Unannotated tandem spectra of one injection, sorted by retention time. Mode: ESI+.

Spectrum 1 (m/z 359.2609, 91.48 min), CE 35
133.134 = 1, 135.141 = 1, 172.935 = 1, 187.132 = 2, 203.136 = 1, 211.177 = 2, 239.057 = 1, 247.280 = 6, 251.241 = 28, 281.181 = 1, 290.961 = 2, 315.258 = 2, 323.393 = 5, 341.331 = 100

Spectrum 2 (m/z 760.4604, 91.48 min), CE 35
220.972 = 2, 251.166 = 3, 265.126 = 4, 318.140 = 2, 329.349 = 3, 353.260 = 4, 354.178 = 2, 373.278 = 4, 399.977 = 3, 445.188 = 3, 463.422 = 2, 477.404 = 4, 505.257 = 4, 510.246 = 3, 523.100 = 3, 535.445 = 3, 567.548 = 3, 595.232 = 5, 639.481 = 15, 688.084 = 3, 724.724 = 2, 743.257 = 100

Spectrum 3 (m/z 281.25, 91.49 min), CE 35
81.012 = 4, 97.018 = 7, 133.062 = 7, 136.988 = 10, 141.173 = 9, 146.944 = 5, 149.039 = 15, 151.138 = 9, 163.090 = 8, 165.024 = 4, 175.088 = 13, 183.092 = 21, 197.090 = 7, 205.223 = 8, 210.949 = 8, 221.245 = 4, 223.244 = 16, 235.212 = 13, 239.207 = 72, 249.995 = 6, 263.135 = 100, 265.015 = 13

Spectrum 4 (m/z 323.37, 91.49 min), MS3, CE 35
105.146 = 7, 135.133 = 7, 147.057 = 12, 149.195 = 8, 163.136 = 8, 166.712 = 6, 168.971 = 73, 178.997 = 19, 183.071 = 54, 193.347 = 7, 197.141 = 13, 206.832 = 10, 210.988 = 6, 213.063 = 8, 246.735 = 8, 247.368 = 7, 265.166 = 20, 277.491 = 15, 279.141 = 13, 287.330 = 16, 295.230 = 18, 305.288 = 100

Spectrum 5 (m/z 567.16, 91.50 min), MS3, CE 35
223.197 = 7, 341.215 = 16, 359.222 = 3, 373.604 = 8, 463.113 = 100, 463.775 = 4, 523.257 = 4, 548.645 = 3

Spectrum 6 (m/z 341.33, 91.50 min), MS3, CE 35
109.009 = 11, 121.021 = 43, 134.899 = 100, 144.905 = 12, 149.143 = 17, 159.013 = 29, 165.333 = 15, 186.929 = 26, 191.013 = 10, 205.245 = 9, 218.885 = 9, 220.892 = 5, 233.244 = 63, 243.222 = 41, 247.393 = 45, 251.275 = 74, 257.261 = 7, 259.376 = 16, 263.193 = 10, 295.611 = 22, 299.433 = 14, 323.351 = 36

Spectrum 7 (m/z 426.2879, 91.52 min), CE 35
141.147 = 13, 209.147 = 8, 233.976 = 6, 276.285 = 9, 281.047 = 21, 285.104 = 18, 290.135 = 8, 314.194 = 7, 339.290 = 7, 343.329 = 8, 348.374 = 8, 349.343 = 14, 369.340 = 6, 371.455 = 16, 374.701 = 12, 377.353 = 26, 381.967 = 20, 385.355 = 20, 407.654 = 100, 408.391 = 64, 411.479 = 5, 412.230 = 5

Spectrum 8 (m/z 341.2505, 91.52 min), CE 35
137.038 = 3, 139.025 = 2, 150.984 = 3, 159.176 = 3, 170.924 = 2, 282.991 = 1, 294.232 = 2, 299.156 = 2, 301.252 = 5, 307.294 = 3, 315.166 = 1, 323.760 = 1, 325.236 = 100

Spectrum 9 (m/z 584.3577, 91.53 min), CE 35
264.984 = 4, 366.292 = 2, 373.301 = 6, 438.964 = 1, 461.225 = 3, 463.116 = 17, 523.179 = 1, 567.298 = 100

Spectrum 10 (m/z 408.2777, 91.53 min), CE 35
125.144 = 7, 158.932 = 16, 177.048 = 8, 247.267 = 6, 249.262 = 31, 255.207 = 17, 264.908 = 7, 286.988 = 27, 305.276 = 10, 310.690 = 7, 313.879 = 13, 325.070 = 11, 337.015 = 10, 351.396 = 12, 355.136 = 35, 356.976 = 17, 359.101 = 16, 372.024 = 15, 372.889 = 20, 376.812 = 6, 390.431 = 100, 392.015 = 7

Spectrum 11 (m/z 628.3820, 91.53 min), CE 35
264.944 = 1, 309.165 = 3, 311.101 = 3, 373.440 = 2, 417.138 = 1, 477.141 = 2, 505.079 = 2, 507.365 = 10, 561.284 = 1, 567.248 = 2, 583.375 = 2, 587.330 = 2, 591.783 = 2, 611.241 = 100

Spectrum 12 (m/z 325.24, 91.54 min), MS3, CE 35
107.105 = 6, 116.983 = 6, 123.025 = 3, 131.007 = 7, 135.317 = 3, 143.043 = 10, 153.137 = 8, 156.974 = 8, 169.139 = 6, 170.621 = 7, 185.239 = 6, 211.081 = 6, 225.270 = 3, 247.134 = 36, 249.357 = 17, 259.165 = 3, 279.372 = 6, 289.110 = 4, 297.255 = 5, 305.240 = 5, 307.238 = 100, 309.409 = 3

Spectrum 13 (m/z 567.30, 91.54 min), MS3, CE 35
264.624 = 3, 269.084 = 4, 313.117 = 4, 338.753 = 2, 359.287 = 2, 373.378 = 4, 374.894 = 7, 400.655 = 2, 419.048 = 3, 445.154 = 3, 463.247 = 100

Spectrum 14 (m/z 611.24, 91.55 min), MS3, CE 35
209.240 = 3, 228.276 = 7, 253.138 = 2, 254.973 = 7, 265.223 = 46, 295.102 = 5, 296.901 = 5, 311.240 = 7, 313.090 = 10, 341.623 = 4, 373.308 = 19, 401.340 = 18, 403.119 = 4, 419.047 = 4, 426.597 = 15, 463.234 = 4, 507.266 = 100, 532.540 = 8, 567.351 = 7

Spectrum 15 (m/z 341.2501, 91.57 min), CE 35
109.026 = 3, 111.042 = 1, 119.081 = 1, 122.854 = 1, 125.051 = 2, 137.023 = 2, 163.065 = 2, 175.034 = 3, 198.138 = 1, 247.194 = 5, 249.116 = 6, 301.215 = 3, 301.933 = 3, 307.249 = 4, 325.272 = 100, 335.186 = 3

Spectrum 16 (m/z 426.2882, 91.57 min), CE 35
149.057 = 4, 201.023 = 10, 215.139 = 3, 269.135 = 5, 281.274 = 18, 294.163 = 6, 299.095 = 4, 301.071 = 8, 332.149 = 3, 339.207 = 7, 357.385 = 3, 359.244 = 4, 360.805 = 5, 364.143 = 8, 365.229 = 14, 373.398 = 4, 379.193 = 10, 384.978 = 6, 390.080 = 11, 391.296 = 4, 408.232 = 100, 409.082 = 18

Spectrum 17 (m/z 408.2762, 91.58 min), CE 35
155.106 = 13, 157.062 = 9, 186.921 = 8, 210.257 = 22, 223.002 = 19, 226.096 = 16, 243.177 = 12, 255.106 = 8, 265.019 = 15, 268.310 = 10, 273.278 = 21, 303.311 = 15, 323.366 = 41, 336.196 = 22, 341.288 = 100, 343.229 = 43, 355.100 = 82, 356.944 = 9, 359.023 = 22, 372.860 = 29, 377.309 = 36, 397.426 = 17

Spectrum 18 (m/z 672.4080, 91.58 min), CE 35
221.082 = 2, 235.931 = 2, 265.257 = 3, 359.006 = 1, 373.061 = 1, 447.001 = 1, 463.234 = 3, 549.195 = 1, 551.265 = 15, 567.013 = 4, 610.624 = 1, 611.257 = 3, 630.951 = 1, 653.676 = 3, 655.325 = 100

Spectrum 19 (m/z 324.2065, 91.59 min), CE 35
268.202 = 100, 280.048 = 2, 296.290 = 1, 306.198 = 1

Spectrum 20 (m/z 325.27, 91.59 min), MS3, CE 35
94.799 = 7, 96.932 = 7, 108.977 = 8, 116.867 = 7, 125.098 = 6, 130.742 = 4, 140.930 = 4, 153.063 = 3, 156.962 = 5, 164.285 = 2, 169.331 = 10, 185.246 = 5, 198.978 = 9, 225.154 = 4, 247.185 = 28, 248.423 = 3, 249.339 = 11, 283.336 = 6, 289.254 = 4, 297.013 = 10, 305.293 = 6, 307.255 = 100

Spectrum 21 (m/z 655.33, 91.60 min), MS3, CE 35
249.298 = 16, 251.172 = 30, 266.388 = 6, 299.151 = 10, 308.890 = 13, 325.418 = 16, 327.060 = 11, 329.404 = 16, 373.295 = 5, 401.517 = 21, 419.474 = 5, 463.138 = 9, 551.428 = 100, 566.144 = 5, 567.189 = 7

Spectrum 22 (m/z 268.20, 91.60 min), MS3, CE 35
184.166 = 1, 210.097 = 1, 212.105 = 100, 252.083 = 4

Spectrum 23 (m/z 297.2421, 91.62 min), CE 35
109.123 = 2, 123.069 = 4, 129.046 = 2, 139.082 = 6, 147.095 = 1, 153.052 = 1, 154.949 = 2, 161.147 = 2, 168.961 = 1, 183.004 = 3, 197.011 = 6, 203.008 = 1, 207.001 = 1, 209.166 = 2, 211.221 = 2, 213.060 = 2, 221.079 = 5, 239.219 = 10, 243.170 = 3, 261.183 = 7, 279.239 = 100

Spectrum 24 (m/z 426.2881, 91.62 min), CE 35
126.924 = 9, 147.087 = 8, 149.093 = 14, 156.979 = 11, 232.994 = 33, 274.789 = 21, 299.088 = 26, 305.224 = 16, 315.275 = 28, 316.270 = 17, 333.998 = 14, 349.976 = 14, 356.683 = 26, 363.864 = 14, 377.005 = 14, 379.292 = 34, 380.247 = 30, 391.392 = 9, 393.930 = 12, 395.078 = 43, 399.129 = 21, 408.065 = 100

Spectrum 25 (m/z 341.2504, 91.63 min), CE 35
136.975 = 1, 150.986 = 2, 153.078 = 2, 155.979 = 1, 174.979 = 7, 178.896 = 1, 183.113 = 5, 199.008 = 1, 247.203 = 1, 249.090 = 2, 250.223 = 2, 273.335 = 2, 293.896 = 2, 301.341 = 11, 307.297 = 3, 312.174 = 2, 325.342 = 100

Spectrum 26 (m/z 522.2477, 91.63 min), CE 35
184.145 = 2, 271.034 = 2, 455.080 = 4, 493.792 = 8, 503.412 = 14, 505.077 = 100, 505.681 = 2

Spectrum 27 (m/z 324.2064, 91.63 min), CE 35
212.264 = 5, 268.221 = 100, 286.873 = 1, 306.291 = 1

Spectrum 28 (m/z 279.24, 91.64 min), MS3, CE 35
91.149 = 9, 97.015 = 34, 108.870 = 43, 132.655 = 15, 135.018 = 7, 155.034 = 18, 159.129 = 13, 160.994 = 19, 168.964 = 23, 173.171 = 7, 183.007 = 41, 189.265 = 9, 196.864 = 7, 201.158 = 7, 203.202 = 30, 219.301 = 29, 221.170 = 72, 235.198 = 8, 237.199 = 28, 243.335 = 84, 260.845 = 17, 261.449 = 100

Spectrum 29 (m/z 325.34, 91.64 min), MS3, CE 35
122.867 = 4, 138.985 = 6, 160.811 = 5, 165.251 = 11, 170.946 = 4, 218.890 = 2, 247.231 = 19, 250.924 = 6, 307.335 = 100

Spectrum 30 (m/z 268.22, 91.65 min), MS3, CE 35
184.075 = 2, 212.038 = 100, 252.169 = 11

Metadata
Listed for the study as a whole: food metagenome, blank sample
Mass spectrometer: LTQ-FT (Thermo Fisher Scientific)
Run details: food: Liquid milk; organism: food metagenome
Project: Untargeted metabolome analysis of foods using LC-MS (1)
